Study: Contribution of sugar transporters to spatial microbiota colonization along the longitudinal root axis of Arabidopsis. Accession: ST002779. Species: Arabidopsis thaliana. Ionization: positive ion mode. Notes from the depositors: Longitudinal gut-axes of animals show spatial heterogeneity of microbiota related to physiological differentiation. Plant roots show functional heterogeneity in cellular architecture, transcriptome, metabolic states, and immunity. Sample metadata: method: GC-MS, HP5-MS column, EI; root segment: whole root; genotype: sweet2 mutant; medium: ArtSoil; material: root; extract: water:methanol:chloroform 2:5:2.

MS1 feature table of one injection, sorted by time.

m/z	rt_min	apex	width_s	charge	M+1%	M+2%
141.1	6.93	7.3e3	2	-	-	-
95.0	6.93	7.1e3	2	-	-	-
80.0	6.93	6.9e3	2	-	-	-
94.0	6.93	6.1e3	2	-	-	-
68.1	6.93	5.3e3	2	-	-	-
112.0	6.93	4.7e3	2	-	-	-
111.1	6.93	4.7e3	2	-	-	-
93.0	6.93	4.3e3	2	-	-	-
101.0	6.93	3.6e3	2	-	-	-
121.0	6.93	2.9e3	2	-	-	-
65.0	6.93	2.3e3	2	-	-	-
67.0	6.94	9.0e3	2	-	-	-
115.0	6.95	3.3e3	5	-	-	-
182.0	6.97	2.3e3	2	-	-	-
251.1	6.97	1.2e4	2	-	-	-
171.0	6.97	8.1e3	3	-	-	-
113.0	6.97	7.3e3	2	-	-	-
167.0	6.97	1.7e3	2	-	-	-
99.0	6.98	2.7e3	3	-	-	-
144.0	6.98	1.7e3	3	-	-	-
68.1	6.98	7.5e3	2	-	-	-
212.1	6.98	5.8e3	2	-	-	-
114.0	6.98	4.0e3	2	-	-	-
210.0	6.98	9.6e3	2	-	-	-
156.0	6.98	3.8e3	2	-	-	-
195.0	6.98	3.1e3	2	-	-	-
252.0	6.98	2.9e3	2	-	-	-
102.0	6.98	2.7e3	3	-	-	-
196.0	6.98	1.8e3	2	-	-	-
109.0	6.99	5.2e3	2	-	-	-
220.0	6.99	4.3e3	2	-	-	-
120.0	6.99	2.4e3	3	-	-	-
161.0	6.99	2.0e3	2	-	-	-
213.0	6.99	1.7e3	1	-	-	-
219.0	6.99	1.5e3	2	-	-	-
190.0	7.00	3.3e3	2	-	-	-
145.0	7.00	1.7e3	3	-	-	-
125.0	7.02	5.9e3	1	-	-	-
95.0	7.02	2.0e3	2	-	-	-
169.0	7.03	4.2e3	1	1	20	12
225.0	7.03	3.7e3	1	-	-	-
221.0	7.03	2.2e3	2	-	-	-
205.0	7.03	2.0e3	2	-	-	-
151.0	7.06	2.2e3	2	-	-	-
150.0	7.06	7.5e3	2	-	-	-
122.0	7.06	2.5e3	2	1	17	-
92.0	7.06	1.9e3	2	-	-	-
66.9	7.11	3.6e3	3	-	-	-
61.0	7.12	1.4e4	2	1	10	-
99.0	7.12	7.4e3	2	-	-	-
114.0	7.12	5.5e3	2	-	-	-
151.0	7.12	5.5e3	2	-	-	-
144.0	7.12	1.4e4	2	-	-	-
71.1	7.12	1.3e4	2	-	-	-
188.0	7.12	1.0e4	2	-	-	-
176.0	7.12	9.6e3	1	-	-	-
164.0	7.12	9.5e3	1	-	-	-
158.0	7.12	9.4e3	2	-	-	-
85.1	7.12	7.6e3	2	-	-	-
113.0	7.12	5.4e3	2	-	-	-
165.0	7.12	3.9e3	2	-	-	-
189.1	7.12	5.8e3	1	-	-	-
129.0	7.12	3.7e3	2	-	-	-
177.0	7.14	3.5e3	2	-	-	-
81.0	7.15	5.8e3	2	-	-	-
111.0	7.15	4.4e3	2	-	-	-
112.0	7.16	3.8e3	2	-	-	-
84.0	7.16	3.3e3	2	-	-	-
98.0	7.16	2.9e3	3	-	-	-
68.0	7.16	1.5e3	5	-	-	-
113.1	7.16	7.6e3	2	-	-	-
160.0	7.19	2.6e3	1	-	-	-
129.1	7.20	4.4e3	2	-	-	-
173.0	7.20	2.9e3	2	-	-	-
99.0	7.20	2.6e3	2	-	-	-
101.0	7.20	6.5e3	2	-	-	-
116.0	7.20	3.8e3	2	-	-	-
111.0	7.20	3.6e3	2	-	-	-
234.0	7.24	1.9e3	1	-	-	-
137.0	7.25	2.6e3	2	-	-	-
146.1	7.26	5.1e3	2	-	-	-
188.0	7.27	3.4e3	1	-	-	-
170.0	7.27	2.1e3	2	-	-	-
165.0	7.27	2.2e3	2	-	-	-
152.0	7.28	5.5e3	2	1	18	-
167.0	7.28	1.9e3	1	-	-	-
355.0	7.28	4.5e3	2	1	34	24
267.0	7.28	3.8e3	2	1	26	18
140.0	7.28	1.8e3	2	-	-	-
221.0	7.29	1.5e3	2	1	20	-
99.1	7.32	3.0e3	2	-	-	-
71.1	7.32	1.0e4	2	-	-	-
85.1	7.32	8.1e3	2	-	-	-
200.0	7.33	1.6e3	2	-	-	-
201.0	7.36	2.0e3	2	-	-	-
117.0	7.38	9.9e3	2	-	-	-
144.9	7.38	1.7e3	2	-	-	-
129.0	7.38	3.0e3	3	-	-	-
95.0	7.38	1.5e3	2	-	-	-
128.0	7.40	7.7e3	2	-	-	-
